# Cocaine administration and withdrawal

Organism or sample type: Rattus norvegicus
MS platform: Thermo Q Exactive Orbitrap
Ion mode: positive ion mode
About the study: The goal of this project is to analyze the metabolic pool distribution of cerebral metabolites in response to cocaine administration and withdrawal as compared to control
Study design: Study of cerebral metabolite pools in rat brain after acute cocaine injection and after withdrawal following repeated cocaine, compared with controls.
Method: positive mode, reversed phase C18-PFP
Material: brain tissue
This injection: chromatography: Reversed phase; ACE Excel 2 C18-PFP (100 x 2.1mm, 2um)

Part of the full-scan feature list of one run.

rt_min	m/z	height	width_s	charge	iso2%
3.28	547.2	2.9e4	2	-	-
3.28	291.1	2.4e4	3	-	-
3.28	638.7	8.7e4	2	1	-
3.28	569.4	2.8e4	2	1	-
3.29	753.2	5.7e4	5	-	-
3.29	463.4	5.6e4	2	1	-
3.29	462.4	5.4e4	2	-	-
3.30	798.1	7.5e4	3	-	-
3.30	173.0	7.0e4	26	-	-
3.30	913.7	3.3e4	3	-	-
3.30	768.9	2.8e4	4	-	-
3.30	329.5	2.4e4	6	-	-
3.30	302.0	2.3e4	3	-	-
3.31	794.5	8.8e4	4	-	-
3.31	300.9	5.6e4	3	-	-
3.31	635.6	4.1e4	3	-	-
3.32	209.0	4.1e4	26	-	-
3.32	782.2	2.7e4	4	-	-
3.32	707.6	2.5e4	4	1	-
3.32	788.9	2.4e4	2	-	-
3.33	924.5	7.1e4	2	1	17
3.33	280.1	3.7e4	4	-	-
3.33	350.3	3.6e4	2	-	-
3.33	682.3	3.3e4	3	-	-
3.33	158.2	2.6e4	22	-	-
3.33	214.0	9.7e4	4	-	-
3.33	175.0	3.9e4	32	-	-
3.33	594.3	2.8e4	3	1	-
3.34	839.0	3.2e4	3	1	-
3.34	378.1	2.4e4	4	1	-
3.35	95.2	5.2e4	3	-	-
3.35	948.3	2.8e4	3	-	-
3.35	645.1	2.6e4	3	-	-
3.35	896.7	2.4e4	3	-	-
3.35	838.6	2.4e4	4	-	-
3.36	896.0	4.1e4	3	1	29
3.36	174.1	3.2e4	32	-	-
3.36	841.2	2.8e4	2	-	-
3.36	760.1	9.2e4	3	1	-
3.36	837.7	2.6e4	3	-	-
3.36	315.8	2.6e4	4	-	-
3.36	591.3	2.5e4	2	-	-
3.36	761.6	2.4e4	3	-	-
3.37	184.1	9.4e4	3	-	-
3.37	292.2	4.1e4	2	-	-
3.37	613.4	3.1e4	2	1	-
3.38	244.1	4.2e4	3	-	-
3.38	996.7	4.0e4	3	-	-
3.39	881.7	3.8e4	2	1	-
3.39	828.4	2.6e4	4	-	-
3.39	124.2	2.5e4	20	-	-
3.40	247.2	1.0e5	3	1	-
3.40	187.0	7.0e4	32	-	-
3.40	264.0	6.7e4	3	-	-
3.40	372.2	5.3e4	2	1	27
3.40	355.2	2.9e4	3	-	-
3.40	747.7	2.3e4	3	-	-
3.41	377.2	4.4e4	5	-	-
3.41	726.3	2.3e4	2	-	-
3.41	206.9	3.4e4	19	-	-
3.41	468.9	3.0e4	2	-	-
3.41	870.7	2.5e4	4	-	-
3.42	208.1	4.2e4	6	-	-
3.42	328.2	2.4e4	7	-	-
3.43	130.2	9.3e4	2	-	-
3.43	329.9	4.9e4	2	-	-
3.43	870.2	3.1e4	4	-	-
3.43	321.1	2.3e4	5	-	-
3.44	309.6	3.3e4	3	-	-
3.44	329.0	3.2e4	8	-	-
3.44	418.2	2.4e4	4	-	-
3.44	446.9	9.5e4	4	-	-
3.44	335.2	7.6e4	2	-	-
3.44	327.0	3.8e4	2	-	-
3.44	240.0	3.7e4	3	-	-
3.44	426.2	3.4e4	3	-	-
3.44	708.6	3.2e4	3	-	-
3.44	616.0	2.9e4	2	-	-
3.44	850.6	2.8e4	3	-	-
3.44	610.9	2.7e4	4	-	-
3.44	258.2	2.6e4	5	-	-
3.44	461.8	2.3e4	3	-	-
3.45	603.8	8.5e4	3	-	-
3.45	657.5	7.5e4	2	-	-
3.45	766.6	6.9e4	2	-	-
3.45	580.0	5.4e4	2	-	-
3.45	313.0	5.3e4	4	-	-
3.45	450.8	4.3e4	5	1	-
3.45	314.1	4.0e4	8	-	-
3.45	318.2	3.8e4	3	-	-
3.45	759.7	3.8e4	4	-	-
3.45	427.2	3.7e4	4	-	-
3.45	297.1	3.4e4	5	-	-
3.45	757.8	3.3e4	4	-	-
3.45	797.3	3.2e4	3	-	-
3.45	823.4	2.9e4	3	-	-
3.45	417.2	2.7e4	5	-	-
3.45	564.2	2.2e4	3	-	-
3.46	850.2	8.6e4	6	-	-
3.46	359.2	8.2e4	3	-	-
3.46	447.8	7.6e4	5	-	-
3.46	602.9	7.3e4	3	-	-
3.46	605.8	7.1e4	2	-	-
3.46	134.2	7.0e4	3	-	-
3.46	658.3	6.7e4	2	1	-
3.46	606.8	6.0e4	3	-	-
3.46	445.1	5.5e4	4	-	-
3.46	424.2	5.4e4	4	-	-
3.46	884.0	4.9e4	5	-	-
3.46	607.8	4.6e4	3	1	-
3.46	415.2	4.3e4	3	-	-
3.46	757.3	4.2e4	3	-	-
3.46	683.6	4.1e4	2	1	-
3.46	746.3	3.6e4	2	1	-
3.46	270.1	3.5e4	3	-	-
3.46	316.1	3.4e4	3	-	-
3.46	822.0	3.4e4	2	-	-
3.46	241.0	3.3e4	5	-	-
3.46	601.0	3.1e4	4	-	-
3.46	616.9	2.7e4	3	-	-
3.46	829.8	2.6e4	4	1	-
3.46	651.0	2.4e4	4	-	-
3.46	996.1	2.3e4	2	-	-
3.46	460.5	2.3e4	5	-	-
3.46	604.8	9.5e4	3	-	-
3.46	202.1	8.3e4	3	-	-
3.46	449.8	6.9e4	3	-	-
3.46	423.2	6.5e4	4	-	-
3.46	579.1	6.0e4	3	-	-
3.46	425.2	5.7e4	3	-	-
3.46	381.7	5.1e4	3	-	-
3.46	602.0	4.2e4	2	-	-
3.46	416.3	3.7e4	4	-	-
3.46	332.1	3.4e4	4	-	-
3.46	735.5	2.4e4	5	1	-
3.47	314.9	8.5e4	4	-	-
3.47	298.0	6.3e4	5	-	-
3.47	468.2	5.1e4	3	-	-
3.47	434.6	4.9e4	2	-	-
3.47	776.0	4.9e4	4	1	-
3.47	884.6	4.6e4	3	1	-
3.47	331.1	4.5e4	3	-	-
3.47	311.9	4.4e4	4	-	-
3.47	436.8	4.1e4	4	-	-
3.47	133.2	4.0e4	11	-	-
3.47	256.1	3.5e4	5	-	-
3.47	778.4	3.2e4	1	-	-
3.47	758.7	3.1e4	2	-	-
3.47	592.0	3.0e4	3	-	-
3.47	299.0	2.7e4	7	-	-
3.47	435.7	2.6e4	3	-	-
3.47	947.0	2.5e4	3	-	-
3.47	83.0	2.4e4	5	-	-
3.47	458.5	2.3e4	4	-	-
3.48	215.1	4.4e4	3	-	-
3.48	289.1	3.9e4	5	-	-
3.48	744.2	3.3e4	2	-	-
3.48	691.3	2.7e4	5	-	-
3.48	311.1	2.7e4	4	-	-
3.48	296.1	2.6e4	6	-	-
3.48	882.6	2.4e4	2	-	-
3.48	738.5	2.4e4	3	-	-
3.48	935.6	2.4e4	2	-	-
3.48	771.9	2.3e4	4	-	-
3.48	588.7	3.0e4	3	-	-
3.48	609.9	2.9e4	5	-	-
3.48	332.9	2.6e4	5	-	-
3.48	333.8	2.2e4	2	-	-
3.48	452.3	2.2e4	5	-	-
3.49	329.4	4.1e4	5	-	-
3.49	140.2	3.0e4	2	-	-
3.49	709.1	2.5e4	3	-	-
3.50	214.0	8.3e4	3	-	-
3.50	117.2	5.6e4	3	-	-
3.50	188.0	3.6e4	60	-	-
3.50	125.2	2.9e4	66	-	-
3.51	218.0	6.0e4	6	-	-
3.51	260.1	4.1e4	3	-	-
3.52	696.3	9.4e4	2	1	-
3.52	212.1	4.0e4	32	-	-
3.52	340.3	3.9e4	3	-	-
3.52	631.1	3.2e4	4	-	-
3.52	686.0	2.5e4	3	-	-
3.53	390.3	7.5e4	2	1	-
3.53	357.9	7.4e4	3	-	-
3.53	348.7	6.6e4	3	-	-
3.53	194.2	4.7e4	4	-	-
3.53	388.4	2.7e4	2	-	-
3.53	208.1	4.2e4	9	-	-
3.53	226.1	3.2e4	6	-	-
3.54	416.2	4.6e4	3	1	-
3.54	399.2	3.4e4	2	1	-
3.54	287.1	3.1e4	3	-	-
3.55	343.2	7.7e4	2	-	-
3.55	344.2	3.5e4	3	-	-
3.55	342.3	2.4e4	4	-	-
3.56	306.1	8.7e4	3	1	17
3.56	224.1	4.3e4	12	-	-
3.56	346.2	3.8e4	3	-	-
3.56	206.6	3.5e4	3	-	-
3.56	347.3	2.6e4	4	-	-
3.58	372.2	3.9e4	3	-	-
3.58	496.5	2.3e4	4	-	-
3.58	370.8	9.2e4	2	-	-
3.58	852.9	4.5e4	3	1	-
3.58	174.2	3.5e4	14	-	-
3.58	745.6	3.2e4	3	-	-
3.58	318.2	2.6e4	4	-	-
3.58	690.6	2.5e4	3	-	-
3.59	379.9	9.9e4	3	-	-
3.59	920.7	7.3e4	3	1	-
3.59	740.4	6.8e4	2	1	14
3.59	362.3	4.1e4	3	-	-
3.60	813.1	5.9e4	3	-	-
3.60	438.4	4.9e4	2	1	-
3.60	304.1	3.4e4	5	-	-
3.60	377.3	2.9e4	4	-	-
3.60	824.0	2.8e4	3	-	-
3.60	162.1	5.2e4	11	-	-
3.60	421.5	4.1e4	4	-	-
3.60	891.7	3.5e4	3	1	-
3.60	861.3	2.8e4	3	-	-
3.61	251.1	3.1e4	6	-	-
3.61	268.1	2.9e4	6	-	-
3.62	143.2	2.9e4	61	-	-
3.62	518.2	2.3e4	4	-	-
3.63	273.2	4.6e4	6	-	-
3.63	518.5	2.8e4	5	-	-
3.63	905.6	2.4e4	3	1	-
3.63	89.2	2.4e4	58	-	-
3.63	268.9	2.2e4	10	-	-
3.63	352.3	6.5e4	3	1	13
3.63	235.1	4.2e4	3	-	-
3.63	141.2	3.4e4	5	-	-
3.63	158.1	2.8e4	5	-	-
3.64	392.4	4.5e4	3	-	-
3.65	279.1	2.8e4	18	-	-
3.65	392.9	1.0e5	2	-	-
3.65	403.8	7.1e4	3	-	-
3.65	384.3	6.0e4	2	1	-
3.65	784.4	4.0e4	2	1	-
3.66	103.2	5.5e4	81	-	-
3.66	460.3	5.3e4	2	-	-
3.67	540.4	5.8e4	3	-	-
3.67	901.6	5.6e4	3	1	-
3.67	443.3	3.6e4	2	-	-
3.67	176.1	2.9e4	12	-	-
3.67	382.1	2.7e4	5	-	-
3.67	312.1	3.0e4	4	-	-
3.68	432.0	4.6e4	2	-	-
3.68	387.3	4.4e4	3	-	-
3.68	190.1	4.4e4	4	-	-
3.68	321.9	3.9e4	4	-	-
3.68	315.8	3.5e4	4	-	-
3.68	411.0	3.3e4	3	-	-
3.68	317.6	3.1e4	5	-	-
3.68	434.2	2.9e4	2	-	-
3.68	997.2	2.7e4	2	1	-
3.68	902.4	2.6e4	2	-	-
3.68	318.7	2.6e4	3	-	-
3.69	312.8	8.4e4	4	-	-
3.69	431.0	8.3e4	2	-	-
3.69	407.1	5.8e4	3	-	-
3.69	394.1	5.8e4	2	-	-
3.69	409.1	5.3e4	2	-	-
3.69	289.9	5.2e4	4	-	-
3.69	416.9	4.8e4	2	1	-
3.69	272.0	3.6e4	4	-	-
3.69	410.0	3.2e4	2	-	-
3.69	433.0	3.2e4	2	-	-
3.69	550.7	3.2e4	2	-	-
3.69	121.2	3.1e4	11	-	-
3.69	444.1	2.9e4	3	-	-
3.69	537.8	2.7e4	2	1	-
3.69	320.1	2.7e4	3	-	-
3.69	388.1	2.5e4	5	-	-
3.69	468.1	2.4e4	4	-	-
3.69	283.0	2.3e4	5	-	-
3.69	536.0	2.3e4	4	-	-
3.69	269.3	2.3e4	3	-	-
3.69	389.1	2.3e4	2	-	-
3.69	391.1	2.2e4	5	-	-
3.69	400.2	7.8e4	2	-	-
3.69	359.2	7.6e4	2	-	-
3.69	477.1	6.4e4	2	-	-
3.69	416.3	5.5e4	3	-	-
3.69	399.1	5.4e4	2	-	-
3.69	555.8	5.0e4	2	-	-
3.69	363.2	4.9e4	3	-	-
3.69	360.2	4.6e4	4	-	-
3.69	408.1	4.6e4	2	-	-
3.69	373.1	4.6e4	2	-	-
3.69	403.0	4.5e4	2	-	-
3.69	556.8	3.4e4	2	-	-
3.69	563.0	3.4e4	5	-	-
3.69	398.1	3.3e4	2	-	-
3.69	364.2	3.2e4	4	-	-
3.69	326.8	3.0e4	3	-	-
3.69	318.1	2.8e4	2	-	-
3.69	429.0	2.7e4	2	-	-
3.69	549.7	2.7e4	3	-	-
3.69	242.0	2.5e4	3	-	-
3.69	481.2	2.4e4	3	-	-
3.69	374.2	2.4e4	5	-	-
3.69	319.3	2.4e4	9	-	-
3.69	523.3	2.3e4	6	-	-
3.69	311.3	2.3e4	4	-	-
3.69	285.1	2.2e4	12	-	-
3.69	94.6	2.2e4	7	-	-
3.70	414.6	7.9e4	3	-	-
3.70	406.4	7.5e4	3	-	-
3.70	321.0	5.9e4	3	-	-
3.70	311.9	4.3e4	5	-	-
3.70	482.3	4.1e4	3	-	-
3.70	828.4	3.9e4	3	1	-
3.70	479.1	3.4e4	3	-	-
3.70	297.1	3.2e4	5	-	-
3.70	383.3	3.1e4	3	-	-
3.70	292.0	2.6e4	4	-	-
3.70	474.0	2.5e4	3	-	-
3.70	270.0	2.2e4	6	-	-
3.71	425.9	6.2e4	2	1	-
3.71	345.2	5.5e4	2	-	-
3.71	376.1	5.5e4	4	-	-
3.71	346.2	3.6e4	3	-	-
3.71	277.2	2.5e4	4	-	-
3.72	378.0	8.2e4	3	-	-
3.72	361.2	6.1e4	4	-	-
3.72	379.0	4.4e4	2	-	-
3.72	562.2	4.3e4	4	-	-
3.72	276.2	3.8e4	3	-	-
3.72	377.0	7.7e4	2	-	-
3.72	562.5	5.1e4	3	-	-
3.72	954.6	3.0e4	3	-	-
3.73	916.3	9.8e4	3	-	-
3.73	95.1	5.6e4	9	-	-
3.73	155.1	4.7e4	67	-	-
3.73	250.1	4.1e4	2	-	-
3.73	333.2	3.0e4	3	-	-
3.73	831.7	2.4e4	2	-	-
3.73	880.8	2.3e4	4	1	-
3.74	375.2	4.8e4	2	-	-
3.74	661.1	2.2e4	3	-	-
3.74	881.8	2.8e4	3	-	-
3.74	781.2	2.4e4	2	-	-
3.74	295.1	2.3e4	4	-	-
3.75	438.3	4.7e4	3	-	-
3.75	854.0	3.2e4	2	1	-
3.75	585.0	3.1e4	3	-	-
3.75	874.6	3.0e4	7	-	-
3.75	392.1	2.2e4	3	-	-
3.76	852.4	3.4e4	5	-	-
3.76	505.2	2.5e4	2	-	-
3.76	436.9	8.5e4	2	-	-
3.76	428.4	5.1e4	2	1	-
3.76	504.4	4.5e4	2	-	-
3.76	584.4	4.1e4	5	-	-
3.76	314.2	3.5e4	3	-	-
3.76	963.8	2.2e4	5	-	-
3.77	883.2	9.7e4	2	1	17
3.77	898.1	6.5e4	2	1	-
3.77	447.9	6.5e4	2	1	-
3.77	897.0	6.2e4	3	-	-
3.77	888.5	3.3e4	4	-	-
3.77	902.4	2.9e4	4	-	-
3.77	900.5	2.7e4	5	-	-
3.77	893.0	2.2e4	5	-	-
3.78	899.9	6.8e4	3	-	-
3.78	193.2	5.7e4	5	-	-
3.78	883.8	4.9e4	4	1	-
3.78	894.4	3.9e4	4	1	-
3.78	887.6	3.5e4	4	-	-
3.78	363.1	3.0e4	4	-	-
3.78	896.5	3.0e4	3	-	-
3.78	883.5	6.5e4	3	1	-
3.78	889.3	5.0e4	3	1	-
3.78	957.0	3.1e4	2	1	-
3.78	872.3	2.7e4	5	-	-
3.78	905.2	2.6e4	3	-	-
3.78	891.9	2.2e4	7	-	-
3.79	879.7	3.0e4	4	-	-
3.79	875.3	2.6e4	3	-	-
3.79	868.5	2.5e4	4	-	-
3.79	876.3	2.3e4	3	1	-
3.80	165.1	8.1e4	5	-	-
3.80	230.1	5.6e4	4	-	-
3.80	228.1	4.4e4	3	-	-
3.80	340.2	2.7e4	5	-	-
3.80	233.1	2.3e4	18	-	-
3.80	878.7	2.3e4	3	-	-
3.80	460.2	5.2e4	3	-	-
3.80	606.4	4.1e4	4	-	-
3.80	873.8	3.9e4	2	-	-
3.81	469.8	6.4e4	2	1	-
3.81	455.4	6.2e4	2	1	-
3.81	450.3	5.8e4	2	-	-
3.81	351.1	5.1e4	3	-	-
3.81	714.8	4.5e4	4	-	-
3.81	316.2	3.8e4	6	-	-
3.81	350.3	2.7e4	2	-	-
